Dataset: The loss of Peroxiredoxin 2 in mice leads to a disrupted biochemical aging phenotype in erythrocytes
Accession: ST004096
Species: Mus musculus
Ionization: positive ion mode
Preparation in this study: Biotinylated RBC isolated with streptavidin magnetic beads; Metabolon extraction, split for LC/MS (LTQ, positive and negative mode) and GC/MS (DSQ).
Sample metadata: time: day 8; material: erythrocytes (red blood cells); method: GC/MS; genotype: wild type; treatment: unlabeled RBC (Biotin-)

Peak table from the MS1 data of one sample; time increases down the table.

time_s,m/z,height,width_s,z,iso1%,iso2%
887,144.2,1.0e5,1,-,-,-
888,192.0,1.0e5,2,-,-,-
888,205.9,2.1e5,5,-,-,-
888,249.1,1.0e5,3,-,-,-
888,354.8,1.3e5,1,-,-,-
888,204.9,1.3e5,3,-,-,-
888,218.9,6.2e4,2,-,-,-
889,268.1,9.2e4,6,-,-,-
889,250.5,6.6e4,2,-,-,-
889,311.1,6.6e4,1,-,-,-
889,344.0,6.5e4,1,-,-,-
889,264.8,9.4e4,3,-,-,-
889,177.1,1.2e5,2,-,-,-
889,197.3,9.4e4,1,-,-,-
889,97.1,7.1e4,1,-,-,-
890,81.1,9.7e4,2,-,-,-
890,329.2,8.8e4,2,-,-,-
890,415.2,1.0e5,2,-,-,-
890,179.2,7.5e4,2,-,-,-
890,130.2,6.6e4,1,-,-,-
890,340.3,1.1e5,1,-,-,-
890,203.2,8.1e4,2,-,-,-
890,95.0,6.9e4,1,-,-,-
891,146.3,1.2e5,2,-,-,-
891,221.4,8.1e4,2,-,-,-
892,118.3,6.3e4,2,-,-,-
892,190.5,1.7e5,2,-,-,-
892,115.1,6.3e4,3,-,-,-
893,178.9,7.3e4,3,-,-,-
893,195.2,7.2e4,3,-,-,-
893,145.2,7.0e4,1,-,-,-
893,205.2,1.9e5,5,-,-,-
893,146.0,7.9e4,1,-,-,-
893,252.1,7.1e4,3,-,-,-
894,131.2,9.3e4,1,-,-,-
894,209.9,8.3e4,2,-,-,-
894,134.9,7.4e4,2,-,-,-
894,72.0,8.0e4,3,-,-,-
895,327.8,7.8e4,2,-,-,-
895,96.9,6.7e4,2,-,-,-
895,192.1,1.6e5,4,-,-,-
895,295.2,6.8e4,3,-,-,-
895,357.1,6.8e4,2,-,-,-
895,223.1,6.6e4,4,-,-,-
896,72.3,2.3e5,2,-,-,-
896,253.1,6.8e4,3,-,-,-
896,190.0,6.5e4,2,-,-,-
896,266.2,6.3e4,1,-,-,-
896,129.1,7.6e4,2,-,-,-
896,280.1,1.6e5,5,-,-,-
897,355.1,1.7e5,3,-,-,-
897,135.2,1.3e5,2,-,-,-
897,265.0,9.9e4,6,-,-,-
897,133.9,6.3e4,2,-,-,-
897,220.3,6.4e4,2,-,-,-
898,401.1,7.6e4,3,1,35,-
898,328.0,7.2e4,3,-,-,-
898,210.1,8.3e4,7,-,-,-
898,194.1,8.0e4,4,-,-,-
898,97.0,7.1e4,3,-,-,-
898,81.2,6.7e4,3,-,-,-
899,264.6,6.8e4,4,-,-,-
899,356.1,1.2e5,1,-,-,-
899,431.0,7.8e4,2,1,34,-
899,279.6,7.3e4,5,-,-,-
899,149.1,8.6e4,3,-,-,-
899,69.0,8.0e4,2,-,-,-
899,176.7,7.4e4,3,-,-,-
899,129.2,6.8e4,3,-,-,-
899,87.3,6.3e4,2,-,-,-
899,134.1,8.2e4,2,-,-,-
900,340.3,1.0e5,4,-,-,-
900,131.2,9.6e4,2,-,-,-
900,95.1,9.2e4,3,-,-,-
900,145.0,8.8e4,3,-,-,-
900,255.0,6.7e4,1,-,-,-
900,343.1,2.3e5,2,-,-,-
900,382.5,6.7e4,1,-,-,-
900,163.1,6.4e4,4,-,-,-
900,195.0,9.4e4,1,-,-,-
900,145.7,9.2e4,3,-,-,-
900,128.8,7.9e4,2,-,-,-
900,97.2,6.3e4,2,-,-,-
900,71.1,6.2e4,3,-,-,-
900,55.1,8.4e4,2,-,-,-
900,107.2,8.1e4,1,-,-,-
901,115.2,7.0e4,2,-,-,-
901,190.3,1.1e5,2,-,-,-
901,125.1,6.4e4,1,-,-,-
902,279.2,9.7e4,1,-,-,-
902,197.2,8.0e4,2,-,-,-
902,338.9,6.6e4,3,-,-,-
902,280.3,1.2e5,3,-,-,-
902,72.0,1.1e5,3,-,-,-
902,340.4,1.0e5,4,-,-,-
902,326.1,9.1e4,7,-,-,-
902,253.1,8.8e4,2,-,-,-
902,295.2,7.5e4,2,-,-,-
902,401.0,6.3e4,1,-,-,-
903,145.3,6.9e4,2,-,-,-
903,77.2,6.5e4,4,-,-,-
903,205.6,1.7e5,3,-,-,-
903,134.1,7.2e4,2,-,-,-
903,146.3,1.3e5,4,-,-,-
903,415.1,1.2e5,2,-,-,-
904,204.6,1.6e5,2,-,-,-
904,354.6,8.6e4,1,-,-,-
904,250.3,6.3e4,3,-,-,-
904,149.1,1.2e5,2,-,-,-
904,356.3,7.0e4,2,-,-,-
905,115.1,7.4e4,2,-,-,-
905,269.1,6.2e4,5,-,-,-
905,299.1,7.6e4,2,-,-,-
906,268.1,9.7e4,2,-,-,-
906,401.1,7.5e4,2,-,-,-
906,102.8,7.7e4,3,-,-,-
906,148.9,1.1e5,2,-,-,-
906,135.0,1.0e5,5,-,-,-
906,253.2,8.5e4,4,-,-,-
907,267.8,7.8e4,1,-,-,-
907,69.1,6.2e4,2,-,-,-
907,220.5,1.1e5,3,-,-,-
907,249.2,6.9e4,1,-,-,-
907,72.4,2.4e5,4,-,-,-
907,191.8,6.3e4,2,-,-,-
907,489.3,8.6e4,1,-,-,-
907,75.5,8.4e4,2,-,-,-
907,161.0,7.2e4,3,-,-,-
907,284.1,7.2e4,2,-,-,-
908,326.9,1.5e5,1,-,-,-
908,146.1,1.2e5,4,-,-,-
908,134.2,7.0e4,2,-,-,-
908,59.1,8.0e4,7,-,-,-
908,431.0,7.6e4,2,-,-,-
909,222.1,8.0e4,3,-,-,-
909,266.1,1.2e5,2,-,-,-
909,430.1,1.0e5,2,-,-,-
909,96.4,9.7e4,4,-,-,-
909,278.9,7.3e4,1,-,-,-
909,203.0,7.1e4,1,-,-,-
909,179.1,6.9e4,2,-,-,-
909,204.0,9.0e4,2,-,-,-
910,251.1,8.0e4,5,-,-,-
910,269.1,6.8e4,3,-,-,-
910,103.1,6.6e4,1,-,-,-
911,429.1,1.9e5,4,-,-,-
911,210.1,1.0e5,3,-,-,-
911,279.7,8.5e4,1,-,-,-
911,102.7,7.1e4,3,-,-,-
912,119.0,9.4e4,7,-,-,-
912,145.6,8.1e4,5,-,-,-
912,328.0,7.9e4,3,-,-,-
912,194.2,6.7e4,1,-,-,-
912,72.4,1.9e5,4,-,-,-
912,132.2,7.2e4,6,-,-,-
912,326.8,1.3e5,3,-,-,-
912,325.9,9.3e4,2,-,-,-
913,279.9,1.0e5,2,-,-,-
913,253.1,9.8e4,3,-,-,-
913,71.6,8.3e4,2,-,-,-
913,265.8,6.5e4,3,-,-,-
913,340.4,1.2e5,3,-,-,-
913,71.2,7.6e4,2,-,-,-
913,355.1,1.6e5,4,-,-,-
913,204.4,1.2e5,4,-,-,-
913,295.2,7.1e4,2,-,-,-
913,105.0,7.1e4,1,-,-,-
913,416.2,6.8e4,2,-,-,-
913,57.1,6.8e4,1,-,-,-
914,266.2,8.1e4,2,-,-,-
914,95.0,6.7e4,3,-,-,-
914,146.4,1.3e5,3,-,-,-
914,72.1,1.2e5,3,-,-,-
914,249.1,9.3e4,4,-,-,-
915,96.1,2.3e5,13,-,-,-
915,339.6,7.4e4,7,-,-,-
915,163.0,6.2e4,2,-,-,-
915,81.0,7.1e4,2,-,-,-
915,178.2,6.5e4,2,-,-,-
916,251.2,1.1e5,2,-,-,-
916,268.0,7.5e4,3,-,-,-
916,223.1,7.3e4,1,-,-,-
916,190.1,6.5e4,3,-,-,-
916,55.1,6.3e4,2,-,-,-
916,197.1,7.4e4,4,-,-,-
916,179.1,8.5e4,1,-,-,-
916,203.3,7.0e4,2,-,-,-
916,194.3,6.8e4,3,-,-,-
917,265.1,1.7e5,5,-,-,-
917,177.0,1.1e5,2,-,-,-
917,77.0,8.7e4,2,-,-,-
917,51.1,6.7e4,2,-,-,-
917,132.3,1.2e5,1,-,-,-
917,328.0,7.3e4,3,-,-,-
917,269.2,6.2e4,2,-,-,-
918,146.5,2.1e5,1,-,-,-
918,204.9,1.1e5,3,-,-,-
918,131.0,7.1e4,5,-,-,-
918,78.1,6.3e4,1,-,-,-
918,266.2,6.2e4,5,-,-,-
918,117.1,7.2e4,1,-,-,-
918,220.8,7.2e4,1,-,-,-
918,134.1,7.0e4,5,-,-,-
919,280.5,2.0e5,2,-,-,-
919,145.2,7.2e4,3,-,-,-
919,203.9,7.5e4,2,-,-,-
919,148.6,6.5e4,2,-,-,-
919,431.1,8.5e4,2,-,-,-
919,178.1,6.2e4,2,-,-,-
920,356.1,7.9e4,5,-,-,-
920,339.0,6.5e4,2,-,-,-
920,205.2,1.6e5,2,-,-,-
920,132.3,8.1e4,1,-,-,-
920,58.6,6.7e4,3,-,-,-
920,96.4,9.7e4,2,-,-,-
920,87.1,8.0e4,2,-,-,-
921,149.1,1.2e5,4,-,-,-
921,268.2,7.8e4,2,-,-,-
921,279.3,7.6e4,4,-,-,-
921,324.1,6.7e4,3,-,-,-
921,415.0,9.2e4,4,-,-,-
921,205.6,8.0e4,1,-,-,-
921,284.0,7.1e4,2,-,-,-
921,203.9,7.0e4,1,-,-,-
921,189.2,6.7e4,1,-,-,-
921,131.5,6.4e4,2,-,-,-
922,266.8,1.3e5,2,-,-,-
922,266.0,7.9e4,1,-,-,-
922,135.1,1.1e5,6,-,-,-
922,146.2,8.7e4,2,-,-,-
922,190.5,7.1e4,2,-,-,-
922,203.2,6.9e4,2,-,-,-
922,195.1,6.7e4,3,-,-,-
922,428.9,9.5e4,1,-,-,-
922,178.1,6.6e4,1,-,-,-
923,251.1,8.2e4,2,-,-,-
923,223.1,6.4e4,5,-,-,-
923,280.4,1.5e5,1,-,-,-
923,179.1,6.3e4,2,-,-,-
923,221.2,2.1e5,5,-,-,-
923,327.0,1.7e5,2,-,-,-
923,295.3,7.5e4,1,-,-,-
923,77.1,7.0e4,2,-,-,-
924,96.7,1.1e5,1,-,-,-
924,59.1,8.7e4,4,-,-,-
924,253.1,7.5e4,6,-,-,-
924,279.7,7.1e4,5,-,-,-
924,249.0,1.2e5,2,-,-,-
924,264.6,6.7e4,1,-,-,-
924,210.1,8.1e4,16,-,-,-
924,249.5,6.8e4,2,-,-,-
925,328.1,7.9e4,3,-,-,-
925,222.1,7.1e4,7,-,-,-
925,190.3,1.1e5,1,-,-,-
925,146.5,9.1e4,2,-,-,-
925,204.5,8.6e4,5,-,-,-
926,264.6,1.1e5,1,-,-,-
926,202.7,7.9e4,1,-,-,-
926,179.2,6.8e4,1,-,-,-
926,134.9,1.1e5,1,-,-,-
926,119.1,1.0e5,1,-,-,-
926,340.4,1.2e5,2,-,-,-
926,87.1,7.8e4,1,-,-,-
926,165.0,6.5e4,2,-,-,-
926,356.3,1.1e5,1,-,-,-
926,295.0,7.6e4,3,-,-,-
927,340.7,3.0e5,2,-,-,-
927,342.1,1.9e5,5,-,-,-
927,219.1,8.1e4,2,-,-,-
928,340.0,8.7e4,1,-,-,-
928,355.9,8.9e4,1,-,-,-
928,132.3,8.9e4,4,-,-,-
928,103.0,6.9e4,5,-,-,-
928,190.3,9.0e4,3,-,-,-
928,131.2,6.3e4,3,-,-,-
929,72.2,2.2e5,2,-,-,-
929,280.1,1.6e5,2,-,-,-
930,252.9,6.5e4,3,-,-,-
930,70.9,6.4e4,3,-,-,-
930,145.9,7.5e4,4,-,-,-
931,195.2,7.4e4,3,-,-,-
931,162.8,7.1e4,3,-,-,-
931,326.0,7.6e4,2,-,-,-
932,205.1,1.6e5,3,-,-,-
932,161.1,7.1e4,1,-,-,-
932,148.1,1.3e5,6,-,-,-
932,251.1,7.8e4,2,-,-,-
932,220.9,8.8e4,2,-,-,-
932,343.6,6.5e4,1,-,-,-
933,268.4,9.3e4,2,-,-,-
933,356.2,9.0e4,2,-,-,-
933,197.2,6.8e4,2,-,-,-
933,220.5,6.2e4,2,-,-,-
933,253.1,7.5e4,3,-,-,-
933,204.2,7.4e4,3,-,-,-
933,357.2,7.4e4,1,-,-,-
933,249.0,1.2e5,4,-,-,-
933,134.0,9.2e4,2,-,-,-
933,268.1,7.1e4,4,-,-,-
933,429.5,9.3e4,2,-,-,-
933,194.2,7.5e4,4,-,-,-
934,343.2,1.0e5,2,-,-,-
934,179.1,7.4e4,3,-,-,-
934,146.4,1.4e5,5,-,-,-
934,251.1,9.5e4,2,-,-,-
934,340.1,7.6e4,2,-,-,-
935,415.2,7.9e4,2,-,-,-
935,278.4,6.2e4,1,-,-,-
936,326.2,8.0e4,3,-,-,-
936,267.1,2.0e5,3,-,-,-
936,149.1,9.8e4,4,-,-,-
936,222.2,7.2e4,2,-,-,-
936,117.0,6.8e4,6,-,-,-
936,195.2,9.7e4,1,-,-,-
936,118.2,8.1e4,2,-,-,-
937,220.8,1.6e5,2,-,-,-
937,279.9,1.1e5,4,-,-,-
937,145.5,7.8e4,3,-,-,-
938,72.3,1.8e5,3,-,-,-
938,205.5,1.5e5,2,-,-,-
938,265.1,1.4e5,8,-,-,-
938,401.1,6.8e4,2,-,-,-
938,415.2,7.7e4,1,-,-,-
939,204.6,1.1e5,4,-,-,-
939,163.1,6.7e4,3,-,-,-
939,429.2,2.1e5,2,-,-,-
939,354.8,1.0e5,1,-,-,-
939,295.3,6.9e4,1,-,-,-
939,328.1,1.1e5,2,-,-,-
939,131.1,9.3e4,2,-,-,-
939,119.0,9.5e4,6,-,-,-
940,104.9,6.2e4,1,-,-,-
940,357.1,8.2e4,2,1,25,-
940,431.3,6.8e4,2,-,-,-
940,146.2,9.9e4,3,-,-,-
940,203.5,8.0e4,2,-,-,-
940,190.1,7.2e4,3,-,-,-
940,339.6,6.6e4,4,-,-,-
940,354.7,1.0e5,1,-,-,-
940,87.1,6.4e4,6,-,-,-
940,77.1,6.3e4,9,-,-,-
940,134.0,6.2e4,2,-,-,-
940,324.2,6.2e4,2,-,-,-
941,132.2,8.8e4,3,-,-,-
941,222.1,7.5e4,3,-,-,-
941,253.1,7.1e4,3,-,-,-
941,149.2,1.1e5,2,-,-,-
941,55.1,6.2e4,1,-,-,-
942,280.7,2.8e5,1,-,-,-
942,135.0,1.4e5,2,-,-,-
942,210.2,7.9e4,1,-,-,-
942,417.0,6.6e4,1,-,-,-
942,428.6,7.5e4,2,-,-,-
942,96.9,6.9e4,2,-,-,-
942,269.2,6.4e4,1,-,-,-
943,59.1,1.2e5,1,-,-,-
943,134.1,7.3e4,2,-,-,-
943,415.0,1.2e5,3,-,-,-
944,355.1,1.6e5,6,-,-,-
944,340.2,8.5e4,1,-,-,-
944,103.0,6.2e4,4,-,-,-
945,280.1,1.6e5,2,-,-,-
945,284.1,7.3e4,4,-,-,-
945,135.1,9.5e4,5,-,-,-
945,59.0,8.2e4,1,-,-,-
945,97.3,7.3e4,1,-,-,-
946,325.4,9.0e4,1,-,-,-
946,220.8,9.1e4,1,-,-,-
946,71.1,6.5e4,4,-,-,-
946,163.0,9.1e4,1,-,-,-
947,134.1,1.1e5,1,-,-,-
947,401.2,7.6e4,1,-,-,-
947,115.1,6.6e4,7,-,-,-
947,327.1,2.0e5,1,-,-,-
947,194.1,8.3e4,2,-,-,-
948,145.5,8.8e4,2,-,-,-
948,117.1,6.5e4,4,-,-,-
948,311.2,6.4e4,2,-,-,-
948,428.7,7.5e4,1,-,-,-
948,72.4,2.4e5,2,-,-,-
948,249.1,1.0e5,4,-,-,-
948,264.7,9.0e4,1,-,-,-
949,265.3,9.3e4,2,-,-,-
949,189.9,7.4e4,1,-,-,-
949,203.0,7.0e4,2,-,-,-
949,132.2,8.1e4,1,-,-,-
949,279.5,8.3e4,6,-,-,-
949,265.1,1.0e5,2,-,-,-
950,342.9,1.7e5,5,-,-,-
950,399.0,6.7e4,2,-,-,-
950,131.1,6.5e4,3,-,-,-
950,431.2,6.3e4,3,1,30,-
950,279.1,8.9e4,2,-,-,-
950,268.0,7.9e4,5,-,-,-
950,269.0,7.1e4,2,-,-,-
950,210.3,8.2e4,3,-,-,-
951,51.1,6.5e4,2,-,-,-
951,117.2,6.4e4,4,-,-,-
951,325.1,2.5e5,2,-,-,-
951,204.5,7.9e4,3,-,-,-
